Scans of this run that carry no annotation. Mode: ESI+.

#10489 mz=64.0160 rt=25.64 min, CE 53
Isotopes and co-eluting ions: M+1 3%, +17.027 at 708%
57.4570: 40
64.0185: 100

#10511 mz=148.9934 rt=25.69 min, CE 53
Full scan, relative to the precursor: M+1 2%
58.8176: 55
77.0587: 60
107.9669: 100
115.3416: 58

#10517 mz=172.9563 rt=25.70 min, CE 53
92.0041: 100
164.8771: 65

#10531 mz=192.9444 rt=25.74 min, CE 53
60.9630: 84
66.6379: 97
71.4379: 93
87.0792: 79
98.3196: 83
117.1894: 100

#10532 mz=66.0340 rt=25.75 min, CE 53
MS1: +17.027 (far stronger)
52.1972: 3
58.4242: 3
58.9050: 3
64.1460: 3
66.0340: 100

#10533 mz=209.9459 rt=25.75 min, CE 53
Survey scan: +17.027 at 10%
113.6778: 100
141.0399: 100

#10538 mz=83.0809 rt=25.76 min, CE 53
54.9803: 88
62.2543: 87
64.8283: 100
77.3303: 90

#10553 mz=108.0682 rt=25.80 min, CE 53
50.1079: 57
80.5505: 64
82.6159: 67
82.8284: 70
85.6476: 69
92.0017: 100
96.2793: 73
97.1505: 88
98.0097: 76

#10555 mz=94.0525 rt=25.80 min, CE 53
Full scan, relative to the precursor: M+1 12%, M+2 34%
52.0186: 100
55.9908: 40
77.2011: 41
77.3543: 42

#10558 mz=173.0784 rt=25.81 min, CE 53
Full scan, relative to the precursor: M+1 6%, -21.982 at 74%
57.7502: 29
119.7735: 37
136.1422: 37
136.1835: 31
137.5229: 34
161.9073: 36
173.0785: 100

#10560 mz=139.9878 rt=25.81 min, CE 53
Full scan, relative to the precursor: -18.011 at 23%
67.9895: 87
75.0471: 93
92.0045: 92
99.0554: 100

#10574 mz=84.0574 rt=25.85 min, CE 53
56.0497: 65
71.9907: 47
84.0559: 100

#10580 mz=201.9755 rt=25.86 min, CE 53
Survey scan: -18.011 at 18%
51.7507: 90
54.5356: 83
66.5927: 81
71.1289: 100
79.6643: 94
84.3494: 88
120.1357: 90
183.4674: 88

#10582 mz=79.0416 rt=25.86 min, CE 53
52.0186: 100
61.0112: 5
61.7105: 5
63.9980: 9
69.6982: 5
79.0420: 7

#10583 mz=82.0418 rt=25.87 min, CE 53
54.0341: 61
55.0374: 100
72.9449: 43

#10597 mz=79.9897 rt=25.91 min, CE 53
52.0761: 95
63.6934: 100
67.0960: 88

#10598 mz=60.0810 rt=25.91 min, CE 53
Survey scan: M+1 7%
60.0447: 5
60.0558: 1
60.0811: 100

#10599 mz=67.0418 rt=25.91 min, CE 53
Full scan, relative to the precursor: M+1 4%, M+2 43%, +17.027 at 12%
54.4290: 100

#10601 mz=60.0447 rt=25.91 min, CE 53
60.0448: 6
60.0811: 100

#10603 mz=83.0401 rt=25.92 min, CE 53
54.4848: 85
55.2805: 100
56.3294: 85
60.4868: 91

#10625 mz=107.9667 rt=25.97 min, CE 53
57.6625: 78
58.5728: 79
58.6044: 88
77.3110: 100
90.5154: 80
99.1148: 90

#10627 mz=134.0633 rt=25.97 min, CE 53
64.2778: 20
70.0875: 19
84.9595: 20
96.4060: 20
102.6785: 24
134.0635: 100

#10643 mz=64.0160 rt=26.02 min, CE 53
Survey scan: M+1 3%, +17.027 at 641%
50.3496: 27
50.7905: 31
50.8988: 28
51.5732: 29
52.4606: 33
54.4784: 28
54.7642: 33
54.9342: 30
55.3616: 26
55.3972: 28
55.9354: 26
56.9516: 34
57.0872: 36
57.2424: 29
57.2769: 32
57.4487: 31
58.1144: 34
61.9413: 32
62.2684: 33
64.0185: 100

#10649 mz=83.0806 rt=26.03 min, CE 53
56.0498: 76
56.9860: 43
74.0964: 100

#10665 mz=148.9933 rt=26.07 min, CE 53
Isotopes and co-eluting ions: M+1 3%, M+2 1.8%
58.1591: 47
71.3820: 54
82.6658: 55
89.7259: 58
91.2206: 59
92.0046: 64
100.7391: 53
107.9022: 74
107.9670: 100
121.6244: 56

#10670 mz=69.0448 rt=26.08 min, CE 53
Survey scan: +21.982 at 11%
69.0449: 100

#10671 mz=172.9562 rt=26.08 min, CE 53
59.2898: 65
62.1462: 75
75.6151: 82
92.0039: 100
105.6136: 78
115.8429: 86

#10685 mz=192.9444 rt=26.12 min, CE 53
54.2034: 92
79.9538: 84
131.0895: 100

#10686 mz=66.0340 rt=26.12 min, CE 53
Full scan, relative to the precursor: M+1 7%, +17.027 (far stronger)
60.2829: 3
64.5191: 3
66.0341: 100

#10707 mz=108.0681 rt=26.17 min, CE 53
65.0808: 90
81.0139: 100
105.1408: 97

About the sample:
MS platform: Thermo Q Exactive Orbitrap
Run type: blank
Dataset: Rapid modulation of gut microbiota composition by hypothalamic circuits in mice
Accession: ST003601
